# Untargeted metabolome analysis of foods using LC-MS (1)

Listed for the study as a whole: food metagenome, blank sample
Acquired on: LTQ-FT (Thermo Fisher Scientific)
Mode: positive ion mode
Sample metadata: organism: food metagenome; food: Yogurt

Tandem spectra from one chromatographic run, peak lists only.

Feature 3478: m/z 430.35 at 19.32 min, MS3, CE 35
[
mz:157.035; int:20
mz:187.114; int:11
mz:227.134; int:50
mz:244.217; int:32
mz:341.345; int:27
mz:359.331; int:37
mz:395.331; int:22
mz:400.277; int:8
mz:412.279; int:100
mz:413.357; int:82
]

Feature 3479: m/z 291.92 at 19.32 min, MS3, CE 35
[
mz:142.951; int:19
mz:152.970; int:7
mz:185.027; int:24
mz:187.264; int:9
mz:242.491; int:28
mz:247.223; int:100
mz:256.070; int:31
mz:268.751; int:31
mz:277.826; int:98
mz:282.633; int:16
]

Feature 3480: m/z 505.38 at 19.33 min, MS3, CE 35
[
mz:198.177; int:6
mz:297.214; int:100
mz:302.506; int:10
mz:337.307; int:40
mz:348.438; int:20
mz:384.376; int:91
mz:418.225; int:9
mz:451.526; int:7
mz:469.613; int:7
mz:487.320; int:46
]

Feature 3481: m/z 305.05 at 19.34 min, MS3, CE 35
[
mz:203.115; int:11
mz:245.081; int:100
mz:275.206; int:3
]

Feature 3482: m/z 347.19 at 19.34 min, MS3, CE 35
[
mz:184.948; int:100
mz:226.212; int:73
mz:286.808; int:43
mz:300.852; int:43
mz:317.271; int:81
]

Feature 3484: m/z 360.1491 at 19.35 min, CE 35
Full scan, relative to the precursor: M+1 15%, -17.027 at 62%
[
mz:162.828; int:2
mz:288.741; int:2
mz:324.798; int:14
mz:341.928; int:4
mz:342.964; int:100
]

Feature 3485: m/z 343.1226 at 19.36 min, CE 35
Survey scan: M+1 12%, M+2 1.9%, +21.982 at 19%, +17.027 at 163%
[
mz:162.836; int:13
mz:180.912; int:3
mz:245.261; int:3
mz:306.787; int:3
mz:324.856; int:100
mz:327.115; int:4
mz:327.742; int:2
mz:331.651; int:7
mz:336.708; int:6
]

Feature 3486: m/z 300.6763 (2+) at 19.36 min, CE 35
[
mz:142.964; int:16
mz:171.068; int:16
mz:242.140; int:9
mz:256.130; int:27
mz:256.779; int:8
mz:291.872; int:29
mz:414.345; int:5
mz:430.327; int:100
mz:431.427; int:18
mz:529.500; int:8
]

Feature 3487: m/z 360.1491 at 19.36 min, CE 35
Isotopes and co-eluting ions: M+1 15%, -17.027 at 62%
[
mz:164.193; int:5
mz:171.118; int:13
mz:259.188; int:3
mz:325.346; int:15
mz:326.322; int:18
mz:331.406; int:6
mz:343.666; int:100
mz:344.364; int:3
mz:352.392; int:13
mz:353.185; int:10
]

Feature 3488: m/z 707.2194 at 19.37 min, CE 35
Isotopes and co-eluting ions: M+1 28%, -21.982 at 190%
[
mz:347.291; int:4
mz:365.227; int:100
mz:366.223; int:61
mz:505.425; int:7
mz:507.179; int:34
mz:508.272; int:7
mz:513.887; int:6
mz:540.622; int:6
mz:541.577; int:5
mz:670.462; int:4
]

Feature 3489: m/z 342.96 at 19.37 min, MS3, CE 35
[
mz:199.084; int:11
mz:296.721; int:10
mz:324.533; int:45
mz:325.151; int:100
]

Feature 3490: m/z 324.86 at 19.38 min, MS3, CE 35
[
mz:163.100; int:67
mz:297.169; int:100
]

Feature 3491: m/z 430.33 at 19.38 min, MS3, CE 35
[
mz:184.886; int:13
mz:187.287; int:12
mz:199.163; int:25
mz:226.997; int:13
mz:341.280; int:17
mz:359.383; int:14
mz:395.391; int:24
mz:400.469; int:33
mz:412.397; int:100
mz:413.340; int:61
]

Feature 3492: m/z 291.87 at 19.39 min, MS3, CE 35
[
mz:169.022; int:15
mz:238.742; int:22
mz:242.070; int:15
mz:247.201; int:13
mz:248.146; int:35
mz:270.031; int:8
mz:273.303; int:12
mz:276.894; int:16
mz:277.885; int:75
mz:282.942; int:100
]

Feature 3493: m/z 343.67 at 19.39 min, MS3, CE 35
[
mz:173.130; int:94
mz:241.761; int:44
mz:254.038; int:100
mz:324.610; int:38
]

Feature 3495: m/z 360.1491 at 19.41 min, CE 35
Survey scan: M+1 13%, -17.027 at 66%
[
mz:163.016; int:2
mz:288.851; int:3
mz:324.912; int:18
mz:342.957; int:100
]

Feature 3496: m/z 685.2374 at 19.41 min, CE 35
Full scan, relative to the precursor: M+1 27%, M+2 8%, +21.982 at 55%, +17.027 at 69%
[
mz:325.072; int:9
mz:342.967; int:17
mz:666.911; int:100
]

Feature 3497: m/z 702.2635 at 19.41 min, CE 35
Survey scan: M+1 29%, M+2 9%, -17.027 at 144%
[
mz:654.290; int:14
mz:685.218; int:100
]

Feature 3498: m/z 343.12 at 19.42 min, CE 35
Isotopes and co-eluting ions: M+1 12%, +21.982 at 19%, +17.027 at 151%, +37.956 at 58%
[
mz:162.947; int:9
mz:180.912; int:6
mz:306.731; int:4
mz:323.208; int:2
mz:324.900; int:100
mz:326.898; int:21
]

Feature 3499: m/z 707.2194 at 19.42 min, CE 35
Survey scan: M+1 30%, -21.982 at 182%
[
mz:365.182; int:100
mz:505.362; int:3
mz:506.278; int:5
]

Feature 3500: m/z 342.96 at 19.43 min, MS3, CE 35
[
mz:143.548; int:8
mz:162.805; int:10
mz:270.966; int:21
mz:324.074; int:47
mz:325.016; int:100
]

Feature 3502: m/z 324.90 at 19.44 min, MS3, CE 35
[
mz:186.098; int:25
mz:277.067; int:25
mz:315.432; int:100
]

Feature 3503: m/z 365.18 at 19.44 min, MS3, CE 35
[
mz:185.004; int:2
mz:202.782; int:14
mz:245.209; int:7
mz:305.137; int:100
mz:347.240; int:96
]

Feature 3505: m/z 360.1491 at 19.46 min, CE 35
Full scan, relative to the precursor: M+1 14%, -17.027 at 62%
[
mz:162.859; int:2
mz:180.792; int:5
mz:306.776; int:13
mz:324.826; int:15
mz:342.406; int:16
mz:343.052; int:100
]

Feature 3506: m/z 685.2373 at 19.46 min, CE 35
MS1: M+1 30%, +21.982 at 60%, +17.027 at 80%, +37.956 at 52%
[
mz:325.027; int:27
mz:343.237; int:100
mz:566.975; int:34
mz:649.046; int:31
mz:666.401; int:55
mz:667.070; int:72
]

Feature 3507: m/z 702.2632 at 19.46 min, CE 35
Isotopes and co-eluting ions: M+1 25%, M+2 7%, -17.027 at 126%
[
mz:342.767; int:19
mz:522.620; int:15
mz:533.993; int:15
mz:567.212; int:28
mz:642.191; int:16
mz:685.137; int:100
]

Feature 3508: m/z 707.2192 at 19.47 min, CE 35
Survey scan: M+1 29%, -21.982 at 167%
[
mz:365.156; int:100
mz:505.531; int:4
mz:506.282; int:6
mz:507.245; int:3
]

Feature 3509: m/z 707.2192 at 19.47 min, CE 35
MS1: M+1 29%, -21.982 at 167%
[
mz:365.187; int:100
mz:366.316; int:65
mz:507.509; int:36
mz:536.620; int:4
mz:560.148; int:5
mz:565.719; int:2
mz:584.371; int:9
mz:586.346; int:3
mz:587.920; int:3
mz:626.882; int:7
]

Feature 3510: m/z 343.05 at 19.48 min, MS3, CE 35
[
mz:306.885; int:35
mz:325.457; int:100
]

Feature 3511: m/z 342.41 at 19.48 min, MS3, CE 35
[
mz:179.409; int:100
]

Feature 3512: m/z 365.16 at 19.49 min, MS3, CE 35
[
mz:203.126; int:17
mz:244.872; int:5
mz:275.001; int:5
mz:287.265; int:5
mz:305.164; int:100
mz:347.274; int:85
]

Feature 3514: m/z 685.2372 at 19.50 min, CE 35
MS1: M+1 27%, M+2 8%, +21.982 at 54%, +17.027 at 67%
[
mz:324.901; int:43
mz:342.931; int:54
mz:486.465; int:15
mz:523.127; int:13
mz:570.273; int:23
mz:571.408; int:13
mz:626.347; int:18
mz:648.992; int:32
mz:666.234; int:14
mz:666.862; int:100
]

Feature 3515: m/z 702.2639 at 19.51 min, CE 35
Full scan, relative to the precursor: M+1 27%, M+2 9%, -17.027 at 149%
[
mz:272.157; int:22
mz:342.899; int:34
mz:456.072; int:34
mz:681.155; int:82
mz:684.503; int:100
mz:685.228; int:27
]

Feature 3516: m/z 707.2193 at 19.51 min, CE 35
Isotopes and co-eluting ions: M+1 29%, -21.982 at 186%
[
mz:296.715; int:3
mz:345.131; int:3
mz:365.193; int:100
mz:506.371; int:2
]

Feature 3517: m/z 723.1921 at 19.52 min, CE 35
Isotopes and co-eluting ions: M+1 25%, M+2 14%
[
mz:381.186; int:100
mz:460.772; int:18
]

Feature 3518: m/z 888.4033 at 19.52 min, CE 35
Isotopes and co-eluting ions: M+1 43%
[
mz:543.239; int:7
mz:584.412; int:12
mz:635.455; int:6
mz:653.275; int:10
mz:671.320; int:19
mz:689.371; int:100
mz:724.340; int:23
mz:742.424; int:51
mz:870.379; int:17
mz:871.459; int:6
]

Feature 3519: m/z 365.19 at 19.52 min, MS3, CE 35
[
mz:185.154; int:9
mz:257.545; int:21
mz:305.163; int:100
mz:347.145; int:76
]

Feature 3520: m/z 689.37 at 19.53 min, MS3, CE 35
[
mz:314.378; int:7
mz:385.181; int:17
mz:436.033; int:15
mz:454.366; int:44
mz:472.358; int:20
mz:491.469; int:12
mz:525.196; int:100
mz:543.273; int:45
mz:671.411; int:40
mz:672.429; int:12
]

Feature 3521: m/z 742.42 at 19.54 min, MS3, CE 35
[
mz:411.926; int:18
mz:472.171; int:24
mz:543.100; int:14
mz:543.981; int:16
mz:561.280; int:13
mz:586.477; int:12
mz:595.953; int:10
mz:653.521; int:19
mz:724.333; int:100
mz:725.502; int:17
]

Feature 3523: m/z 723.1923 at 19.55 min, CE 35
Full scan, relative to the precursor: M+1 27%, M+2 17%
[
mz:381.386; int:100
mz:432.175; int:44
mz:683.822; int:9
mz:704.612; int:34
]

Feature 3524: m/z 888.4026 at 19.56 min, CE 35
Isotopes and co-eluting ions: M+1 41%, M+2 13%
[
mz:584.309; int:11
mz:653.300; int:13
mz:671.337; int:27
mz:689.310; int:100
mz:706.332; int:7
mz:724.439; int:20
mz:741.839; int:9
mz:742.452; int:48
mz:870.359; int:21
mz:871.410; int:9
]

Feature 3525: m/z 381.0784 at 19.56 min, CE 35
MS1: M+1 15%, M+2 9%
[
mz:162.914; int:32
mz:291.201; int:31
mz:295.006; int:50
mz:307.077; int:20
mz:315.386; int:33
mz:316.760; int:51
mz:317.385; int:24
mz:363.040; int:80
mz:365.703; int:87
mz:371.923; int:100
]

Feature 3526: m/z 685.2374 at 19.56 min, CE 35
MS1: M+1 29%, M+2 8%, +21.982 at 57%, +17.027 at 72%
[
mz:178.971; int:24
mz:325.005; int:39
mz:365.448; int:29
mz:431.228; int:53
mz:441.225; int:28
mz:477.242; int:19
mz:504.888; int:57
mz:626.758; int:100
mz:667.965; int:16
]

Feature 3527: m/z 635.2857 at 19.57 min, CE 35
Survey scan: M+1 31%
[
mz:411.254; int:2
mz:429.254; int:5
mz:447.255; int:100
mz:452.263; int:4
mz:470.232; int:11
mz:488.365; int:13
mz:599.300; int:10
mz:617.429; int:34
]

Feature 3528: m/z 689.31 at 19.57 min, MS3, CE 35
[
mz:314.136; int:41
mz:436.011; int:53
mz:436.876; int:24
mz:454.291; int:91
mz:456.133; int:19
mz:472.281; int:47
mz:507.173; int:26
mz:525.291; int:100
mz:543.237; int:74
mz:653.538; int:45
]

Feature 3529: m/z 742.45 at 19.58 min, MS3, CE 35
[
mz:314.161; int:22
mz:410.982; int:9
mz:472.201; int:12
mz:538.707; int:11
mz:578.383; int:12
mz:596.428; int:15
mz:614.494; int:10
mz:635.105; int:10
mz:724.336; int:100
mz:725.579; int:14
]

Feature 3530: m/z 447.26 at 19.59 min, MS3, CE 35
[
mz:203.237; int:5
mz:231.207; int:41
mz:249.187; int:63
mz:282.218; int:27
mz:300.092; int:16
mz:350.260; int:12
mz:360.059; int:6
mz:385.367; int:4
mz:411.203; int:100
mz:429.318; int:82
]

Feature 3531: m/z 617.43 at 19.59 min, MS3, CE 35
[
mz:393.187; int:12
mz:416.196; int:19
mz:429.212; int:59
mz:452.390; int:20
mz:470.287; int:18
mz:525.480; int:12
mz:563.322; int:20
mz:573.285; int:15
mz:581.248; int:26
mz:599.430; int:100
]

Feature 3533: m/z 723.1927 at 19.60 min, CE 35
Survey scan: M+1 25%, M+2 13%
[
mz:381.197; int:100
mz:561.346; int:12
mz:603.445; int:21
mz:641.018; int:41
]

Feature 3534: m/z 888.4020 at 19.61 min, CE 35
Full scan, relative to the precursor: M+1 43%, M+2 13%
[
mz:525.331; int:7
mz:543.303; int:7
mz:584.362; int:15
mz:653.411; int:15
mz:671.487; int:21
mz:689.374; int:100
mz:724.428; int:28
mz:742.330; int:46
mz:870.362; int:23
mz:871.365; int:9
]

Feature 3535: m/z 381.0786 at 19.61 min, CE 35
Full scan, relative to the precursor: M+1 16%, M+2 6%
[
mz:262.798; int:49
mz:291.258; int:85
mz:320.041; int:45
mz:321.043; int:50
mz:322.347; int:29
mz:327.264; int:100
mz:345.179; int:32
mz:361.994; int:71
mz:363.077; int:81
mz:371.286; int:93
]

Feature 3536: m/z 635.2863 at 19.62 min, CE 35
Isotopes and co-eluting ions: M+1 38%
[
mz:198.901; int:2
mz:387.447; int:2
mz:429.154; int:4
mz:447.256; int:100
mz:452.291; int:3
mz:470.266; int:12
mz:488.242; int:9
mz:599.302; int:14
mz:617.348; int:36
]

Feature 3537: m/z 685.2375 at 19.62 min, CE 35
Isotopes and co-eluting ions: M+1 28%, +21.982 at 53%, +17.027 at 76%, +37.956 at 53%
[
mz:324.656; int:26
mz:502.855; int:11
mz:577.557; int:18
mz:627.123; int:21
mz:678.253; int:100
]

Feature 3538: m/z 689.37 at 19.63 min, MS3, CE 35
[
mz:345.263; int:23
mz:385.262; int:56
mz:454.306; int:57
mz:472.142; int:41
mz:491.254; int:38
mz:525.242; int:100
mz:543.367; int:78
mz:557.121; int:26
mz:635.541; int:20
mz:671.550; int:26
]

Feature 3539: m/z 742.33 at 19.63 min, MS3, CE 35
[
mz:327.146; int:16
mz:429.290; int:13
mz:436.122; int:7
mz:543.667; int:15
mz:631.676; int:15
mz:634.739; int:8
mz:698.384; int:19
mz:706.572; int:18
mz:724.435; int:100
mz:725.234; int:32
]

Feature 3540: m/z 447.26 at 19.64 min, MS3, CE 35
[
mz:198.994; int:15
mz:231.124; int:55
mz:249.129; int:72
mz:282.168; int:34
mz:300.102; int:21
mz:350.261; int:9
mz:360.400; int:11
mz:385.349; int:5
mz:411.228; int:100
mz:429.225; int:92
]

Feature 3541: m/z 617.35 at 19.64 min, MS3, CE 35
[
mz:333.130; int:17
mz:351.089; int:16
mz:360.329; int:19
mz:411.052; int:32
mz:429.187; int:30
mz:434.192; int:10
mz:470.404; int:13
mz:555.199; int:12
mz:581.666; int:35
mz:599.282; int:100
]

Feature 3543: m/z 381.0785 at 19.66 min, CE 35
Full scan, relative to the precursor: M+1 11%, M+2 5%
[
mz:202.948; int:16
mz:249.242; int:100
mz:263.052; int:26
mz:279.310; int:27
mz:300.830; int:18
mz:311.786; int:22
mz:326.145; int:12
mz:356.381; int:46
mz:363.167; int:40
mz:374.246; int:48
]

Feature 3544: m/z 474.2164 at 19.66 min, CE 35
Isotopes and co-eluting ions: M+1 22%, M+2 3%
[
mz:144.919; int:6
mz:162.941; int:25
mz:180.899; int:7
mz:241.161; int:2
mz:306.990; int:11
mz:315.008; int:3
mz:324.823; int:100
mz:342.884; int:68
mz:456.098; int:7
mz:465.254; int:3
]

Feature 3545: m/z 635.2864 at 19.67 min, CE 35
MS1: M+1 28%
[
mz:387.206; int:4
mz:411.246; int:3
mz:429.297; int:5
mz:447.228; int:100
mz:452.285; int:4
mz:470.313; int:17
mz:488.241; int:12
mz:599.383; int:11
mz:617.301; int:35
]

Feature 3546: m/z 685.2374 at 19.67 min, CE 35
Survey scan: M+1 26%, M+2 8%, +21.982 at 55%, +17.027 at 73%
[
mz:323.328; int:26
mz:325.031; int:24
mz:343.124; int:26
mz:344.109; int:35
mz:465.382; int:47
mz:487.581; int:35
mz:528.907; int:55
mz:618.384; int:100
mz:626.467; int:37
mz:668.022; int:39
]

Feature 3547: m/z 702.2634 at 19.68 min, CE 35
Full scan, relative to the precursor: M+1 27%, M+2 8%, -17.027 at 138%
[
mz:524.026; int:8
mz:595.191; int:32
mz:661.745; int:6
mz:665.100; int:21
mz:686.301; int:100
]

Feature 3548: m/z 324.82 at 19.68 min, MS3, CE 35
[
mz:239.729; int:100
mz:289.014; int:50
]

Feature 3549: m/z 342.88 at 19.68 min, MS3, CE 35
[
mz:85.218; int:66
mz:144.807; int:22
mz:163.091; int:100
mz:324.947; int:22
]

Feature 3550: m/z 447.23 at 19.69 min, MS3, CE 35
[
mz:185.228; int:5
mz:199.137; int:4
mz:230.928; int:27
mz:249.157; int:43
mz:282.249; int:8
mz:300.139; int:8
mz:318.330; int:7
mz:359.983; int:9
mz:411.337; int:100
mz:429.252; int:67
]

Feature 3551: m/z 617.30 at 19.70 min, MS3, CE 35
[
mz:351.190; int:5
mz:429.593; int:11
mz:452.394; int:7
mz:468.519; int:4
mz:470.477; int:7
mz:540.380; int:7
mz:545.389; int:6
mz:581.421; int:25
mz:587.466; int:37
mz:599.431; int:100
]

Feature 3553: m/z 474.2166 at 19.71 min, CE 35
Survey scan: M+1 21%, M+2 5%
[
mz:144.862; int:4
mz:162.963; int:26
mz:270.916; int:4
mz:307.044; int:4
mz:324.837; int:100
mz:342.950; int:57
mz:465.354; int:3
]

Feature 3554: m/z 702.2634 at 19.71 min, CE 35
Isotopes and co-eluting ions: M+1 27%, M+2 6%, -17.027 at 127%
[
mz:654.518; int:83
mz:685.439; int:42
mz:686.297; int:100
mz:693.486; int:88
]

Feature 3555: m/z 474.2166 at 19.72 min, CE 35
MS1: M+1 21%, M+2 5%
[
mz:145.047; int:9
mz:162.854; int:46
mz:163.976; int:23
mz:308.016; int:9
mz:325.157; int:100
mz:326.030; int:77
mz:343.073; int:53
mz:344.031; int:49
mz:456.972; int:10
mz:466.056; int:13
]

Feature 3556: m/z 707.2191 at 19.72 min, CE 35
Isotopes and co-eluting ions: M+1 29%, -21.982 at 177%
[
mz:365.194; int:100
mz:366.309; int:48
mz:453.523; int:2
mz:687.834; int:2
]

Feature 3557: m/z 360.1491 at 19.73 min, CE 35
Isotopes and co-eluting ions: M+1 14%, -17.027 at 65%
[
mz:181.122; int:2
mz:241.789; int:2
mz:272.065; int:6
mz:307.292; int:9
mz:325.761; int:23
mz:332.179; int:6
mz:338.167; int:3
mz:343.264; int:24
mz:343.956; int:100
mz:352.902; int:7
]

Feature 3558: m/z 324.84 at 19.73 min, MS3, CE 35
[
mz:162.895; int:27
mz:284.005; int:24
mz:307.250; int:100
mz:309.769; int:50
]

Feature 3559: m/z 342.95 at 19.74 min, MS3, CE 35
[
mz:324.971; int:100
]

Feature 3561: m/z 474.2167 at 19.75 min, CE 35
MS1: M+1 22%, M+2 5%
[
mz:144.898; int:5
mz:162.876; int:35
mz:271.100; int:7
mz:288.959; int:4
mz:324.933; int:100
mz:342.954; int:56
mz:456.251; int:4
]

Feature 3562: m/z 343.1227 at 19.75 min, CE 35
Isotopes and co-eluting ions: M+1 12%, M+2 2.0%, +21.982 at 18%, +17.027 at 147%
[
mz:162.923; int:12
mz:180.854; int:2
mz:243.005; int:2
mz:323.330; int:3
mz:324.266; int:5
mz:324.985; int:100
mz:327.053; int:2
]

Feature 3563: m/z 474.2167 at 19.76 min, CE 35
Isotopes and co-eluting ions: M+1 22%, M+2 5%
[
mz:163.873; int:13
mz:180.809; int:7
mz:307.885; int:8
mz:315.100; int:8
mz:324.222; int:9
mz:324.875; int:100
mz:325.861; int:97
mz:342.867; int:65
mz:343.972; int:53
mz:466.069; int:10
]

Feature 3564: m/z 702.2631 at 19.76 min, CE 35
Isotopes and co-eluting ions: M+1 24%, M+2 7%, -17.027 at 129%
[
mz:382.134; int:51
mz:409.474; int:39
mz:512.865; int:100
mz:533.091; int:69
mz:583.954; int:35
mz:605.544; int:29
mz:656.358; int:56
mz:656.962; int:30
mz:664.798; int:28
mz:686.729; int:88
]

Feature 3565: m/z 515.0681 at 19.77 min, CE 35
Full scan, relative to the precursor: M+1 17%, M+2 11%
[
mz:276.918; int:3
mz:330.947; int:4
mz:336.920; int:16
mz:396.999; int:100
mz:497.456; int:2
]

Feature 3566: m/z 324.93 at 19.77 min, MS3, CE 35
[
mz:96.755; int:16
mz:127.117; int:36
mz:144.666; int:13
mz:162.845; int:100
mz:306.834; int:68
]

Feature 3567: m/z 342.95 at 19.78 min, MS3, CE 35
[
mz:162.802; int:16
mz:247.003; int:13
mz:288.757; int:20
mz:306.763; int:20
mz:325.004; int:100
]

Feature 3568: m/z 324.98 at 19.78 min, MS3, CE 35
[
mz:163.045; int:27
mz:304.934; int:100
]

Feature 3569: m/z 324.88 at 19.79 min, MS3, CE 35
[
mz:162.559; int:100
]

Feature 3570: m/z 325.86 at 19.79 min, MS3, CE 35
[
mz:163.037; int:100
]

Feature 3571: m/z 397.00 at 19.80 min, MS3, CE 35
[
mz:271.067; int:2
mz:277.117; int:29
mz:278.060; int:3
mz:288.856; int:3
mz:306.964; int:5
mz:319.132; int:18
mz:331.030; int:29
mz:336.879; int:100
mz:349.169; int:11
mz:379.271; int:10
]

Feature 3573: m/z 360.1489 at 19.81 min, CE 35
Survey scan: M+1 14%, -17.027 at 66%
[
mz:162.879; int:5
mz:288.688; int:3
mz:306.030; int:4
mz:306.996; int:6
mz:324.824; int:19
mz:342.966; int:100
]

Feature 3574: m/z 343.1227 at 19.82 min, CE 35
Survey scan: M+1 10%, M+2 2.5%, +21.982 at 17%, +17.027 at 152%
[
mz:162.976; int:11
mz:306.757; int:3
mz:324.895; int:100
mz:327.235; int:16
mz:331.715; int:17
]

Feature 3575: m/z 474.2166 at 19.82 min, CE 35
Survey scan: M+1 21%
[
mz:162.846; int:15
mz:163.939; int:14
mz:217.104; int:4
mz:307.262; int:5
mz:308.132; int:5
mz:324.870; int:52
mz:325.889; int:100
mz:343.036; int:17
mz:343.965; int:36
mz:457.079; int:7
]

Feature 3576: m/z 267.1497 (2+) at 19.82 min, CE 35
[
mz:89.929; int:7
mz:157.055; int:6
mz:202.974; int:43
mz:208.653; int:8
mz:244.205; int:27
mz:258.220; int:77
mz:331.253; int:77
mz:426.338; int:20
mz:444.290; int:100
mz:446.317; int:22
]

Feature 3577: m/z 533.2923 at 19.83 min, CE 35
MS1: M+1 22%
[
mz:295.189; int:4
mz:313.276; int:11
mz:331.217; int:31
mz:362.315; int:33
mz:408.345; int:3
mz:426.357; int:31
mz:436.488; int:3
mz:444.341; int:100
mz:515.429; int:14
]

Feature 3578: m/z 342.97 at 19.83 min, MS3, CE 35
[
mz:162.999; int:22
mz:324.765; int:100
]

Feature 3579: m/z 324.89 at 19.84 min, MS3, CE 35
[
mz:225.184; int:100
mz:268.732; int:73
mz:288.917; int:81
mz:297.458; int:96
mz:307.124; int:74
]

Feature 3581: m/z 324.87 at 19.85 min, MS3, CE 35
[
mz:163.076; int:100
]

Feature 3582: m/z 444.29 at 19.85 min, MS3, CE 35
[
mz:225.973; int:12
mz:295.125; int:18
mz:314.929; int:11
mz:331.201; int:54
mz:396.430; int:23
mz:408.323; int:16
mz:414.363; int:13
mz:416.149; int:12
mz:426.418; int:100
mz:427.369; int:13
]

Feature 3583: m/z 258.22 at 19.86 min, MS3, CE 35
[
mz:203.198; int:4
mz:223.693; int:11
mz:225.941; int:3
mz:235.332; int:100
mz:244.108; int:79
mz:249.142; int:90
mz:249.749; int:19
]

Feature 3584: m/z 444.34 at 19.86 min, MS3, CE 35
[
mz:224.157; int:12
mz:283.258; int:8
mz:313.250; int:12
mz:331.276; int:6
mz:357.310; int:8
mz:396.262; int:19
mz:408.209; int:11
mz:414.637; int:10
mz:416.218; int:11
mz:426.296; int:100
]

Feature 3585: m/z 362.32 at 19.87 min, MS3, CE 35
[
mz:262.950; int:5
mz:272.115; int:22
mz:281.334; int:21
mz:308.708; int:5
mz:323.093; int:5
mz:324.328; int:4
mz:332.491; int:12
mz:344.215; int:23
mz:353.172; int:100
mz:353.784; int:18
]

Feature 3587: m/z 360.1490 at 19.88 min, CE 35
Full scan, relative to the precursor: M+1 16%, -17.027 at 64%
[
mz:324.966; int:18
mz:342.182; int:14
mz:342.925; int:100
]

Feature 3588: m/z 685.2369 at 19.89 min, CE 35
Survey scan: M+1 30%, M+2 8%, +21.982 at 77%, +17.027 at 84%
[
mz:248.047; int:28
mz:342.977; int:100
mz:519.838; int:81
mz:587.326; int:39
mz:626.508; int:64
mz:633.605; int:56
mz:656.438; int:12
mz:666.723; int:84
]

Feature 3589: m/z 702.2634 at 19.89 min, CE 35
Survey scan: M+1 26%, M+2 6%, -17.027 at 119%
[
mz:343.157; int:23
mz:498.935; int:26
mz:521.469; int:17
mz:570.264; int:40
mz:586.517; int:13
mz:664.287; int:100
]

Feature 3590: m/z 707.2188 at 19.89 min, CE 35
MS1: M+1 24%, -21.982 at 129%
[
mz:365.285; int:100
mz:535.407; int:2
]
